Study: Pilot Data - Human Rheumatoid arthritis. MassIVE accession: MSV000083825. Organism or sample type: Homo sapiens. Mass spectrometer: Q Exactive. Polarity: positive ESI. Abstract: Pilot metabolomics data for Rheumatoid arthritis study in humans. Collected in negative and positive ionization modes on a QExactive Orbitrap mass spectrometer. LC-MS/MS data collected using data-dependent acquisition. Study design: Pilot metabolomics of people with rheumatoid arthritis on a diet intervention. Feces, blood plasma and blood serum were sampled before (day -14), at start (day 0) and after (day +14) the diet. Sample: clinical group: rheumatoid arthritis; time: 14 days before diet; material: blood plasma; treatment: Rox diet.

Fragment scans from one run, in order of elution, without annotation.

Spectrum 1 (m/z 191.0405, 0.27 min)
[62.9822, 4]  [173.0300, 20]  [191.0405, 100]

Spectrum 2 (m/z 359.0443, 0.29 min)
[62.9822, 7]  [132.0032, 7]  [134.0189, 4]  [138.0526, 4]  [146.0189, 3]  [160.0346, 2]  [189.0613, 2]  [199.9907, 16]  [204.0245, 13]  [226.0066, 3]  [243.0331, 2]  [255.0330, 7]  [257.0487, 6]  [269.0487, 46]  [287.0592, 15]  [301.0386, 11]  [315.0541, 4]  [359.0441, 100]

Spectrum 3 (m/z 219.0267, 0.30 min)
[62.9821, 7]  [80.9480, 5]  [82.9451, 100]  [85.0287, 4]  [90.9767, 28]  [98.9192, 4]  [98.9754, 25]  [116.9859, 19]  [134.9965, 12]  [158.9964, 7]  [159.0507, 32]  [177.0612, 16]  [219.0268, 5]

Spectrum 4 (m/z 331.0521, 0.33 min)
[56.9653, 28]  [125.1074, 12]  [130.0177, 4]  [142.0175, 7]  [144.0332, 5]  [149.0687, 6]  [156.0336, 4]  [164.0232, 11]  [172.0283, 7]  [181.0649, 11]  [193.0584, 5]  [197.0597, 5]  [199.0755, 24]  [200.0234, 6]  [201.0545, 9]  [211.0692, 21]  [211.1049, 13]  [217.0860, 10]  [225.0549, 60]  [231.0652, 8]  [243.0655, 69]  [251.0342, 5]  [261.0761, 16]  [269.0448, 36]  [287.0553, 96]  [287.1210, 9]  [305.0658, 38]  [331.0508, 100]

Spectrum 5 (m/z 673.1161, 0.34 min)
[199.9909, 7]  [204.0242, 9]  [315.0802, 65]  [337.0624, 100]  [381.0258, 31]  [673.1169, 5]

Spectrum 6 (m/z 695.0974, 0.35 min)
[70.0734, 5]  [120.8649, 6]  [144.9102, 7]  [199.9912, 8]  [203.0774, 8]  [204.0245, 21]  [247.2246, 7]  [269.0480, 40]  [301.0397, 6]  [315.0800, 27]  [322.2486, 8]  [337.0617, 86]  [359.0447, 100]  [403.0084, 28]  [695.0982, 10]

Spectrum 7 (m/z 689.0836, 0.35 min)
[182.0426, 6]  [315.0801, 100]  [353.0372, 27]  [396.9928, 13]

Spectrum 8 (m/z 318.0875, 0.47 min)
[70.0432, 4]  [95.0604, 6]  [156.0766, 7]  [190.0977, 8]  [199.2542, 6]  [232.0578, 5]  [237.2202, 6]  [290.0643, 16]  [318.0906, 100]

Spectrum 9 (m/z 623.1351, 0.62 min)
[69.0232, 4]  [78.8990, 4]  [116.8953, 5]  [126.1656, 4]  [168.1152, 4]  [199.0749, 6]  [225.0544, 8]  [243.0655, 16]  [269.0445, 6]  [284.0157, 5]  [287.0554, 39]  [305.0655, 15]  [305.1925, 6]  [331.0454, 100]

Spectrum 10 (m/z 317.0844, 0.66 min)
[50.9890, 3]  [58.0341, 2]  [71.0936, 3]  [96.9431, 3]  [167.9740, 3]  [182.0429, 4]  [231.0563, 15]  [243.0572, 4]  [289.0624, 26]  [300.0870, 3]  [317.0856, 100]

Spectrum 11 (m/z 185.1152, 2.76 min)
[75.8802, 4]  [79.9105, 4]  [84.9599, 38]  [102.9701, 5]  [143.9972, 6]  [162.0073, 12]  [177.1675, 4]  [185.1151, 100]

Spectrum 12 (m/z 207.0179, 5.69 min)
[115.9642, 100]  [116.9720, 6]  [133.9747, 49]  [156.9907, 6]  [165.9909, 8]  [184.0016, 20]

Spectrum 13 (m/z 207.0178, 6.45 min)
[115.9641, 100]  [116.9719, 5]  [133.9747, 46]  [156.9907, 5]  [165.9910, 9]  [184.0016, 17]

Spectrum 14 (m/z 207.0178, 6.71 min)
[115.9641, 100]  [116.9719, 5]  [133.9747, 44]  [156.9908, 5]  [165.9910, 8]  [184.0016, 17]

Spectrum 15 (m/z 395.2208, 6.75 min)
[116.9720, 34]  [116.9843, 17]  [131.0002, 19]  [143.0005, 9]  [145.0156, 18]  [157.0163, 8]  [158.9951, 31]  [167.0365, 12]  [170.9946, 15]  [173.0110, 47]  [174.9901, 58]  [177.0059, 35]  [181.0520, 19]  [185.0108, 17]  [187.0269, 22]  [189.0058, 62]  [191.0217, 17]  [195.0677, 13]  [199.0260, 18]  [203.0216, 20]  [209.0834, 15]  [213.0428, 9]  [217.0371, 8]  [313.1673, 29]  [331.1783, 100]  [349.1888, 71]  [354.1958, 8]  [367.1986, 16]

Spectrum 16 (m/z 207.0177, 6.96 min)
[115.9641, 100]  [116.9719, 5]  [133.9747, 44]  [156.9908, 6]  [165.9910, 8]  [184.0017, 19]

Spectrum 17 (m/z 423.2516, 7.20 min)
[116.9719, 22]  [116.9845, 18]  [131.0001, 12]  [143.0002, 8]  [145.0161, 14]  [158.9957, 21]  [167.0362, 9]  [169.0528, 8]  [170.9954, 9]  [173.0105, 41]  [174.9900, 59]  [177.0058, 44]  [181.0528, 19]  [185.0114, 14]  [187.0261, 18]  [189.0057, 74]  [191.0212, 21]  [195.0675, 13]  [199.0266, 10]  [203.0212, 22]  [213.0424, 9]  [217.0371, 7]  [243.0891, 7]  [341.1998, 37]  [359.2090, 100]  [377.2202, 57]  [392.3702, 7]  [395.2311, 21]

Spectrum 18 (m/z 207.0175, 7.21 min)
[115.9641, 100]  [116.9719, 5]  [133.9747, 40]  [156.9907, 5]  [165.9910, 7]  [184.0016, 17]

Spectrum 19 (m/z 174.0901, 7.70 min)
[92.0370, 11]  [111.0551, 7]  [133.0635, 33]  [147.0791, 7]  [174.0903, 100]

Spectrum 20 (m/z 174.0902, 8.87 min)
[51.9704, 5]  [92.0370, 30]  [101.0630, 6]  [106.0533, 8]  [128.8436, 6]  [132.0560, 11]  [133.0634, 49]  [174.0904, 100]

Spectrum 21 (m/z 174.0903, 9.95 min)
[57.9296, 7]  [58.9546, 7]  [74.9252, 8]  [92.0374, 12]  [133.0637, 28]  [174.0903, 100]

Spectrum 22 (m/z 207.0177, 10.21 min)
[115.9642, 100]  [116.9720, 5]  [133.9747, 42]  [156.9909, 5]  [165.9911, 8]  [184.0017, 16]
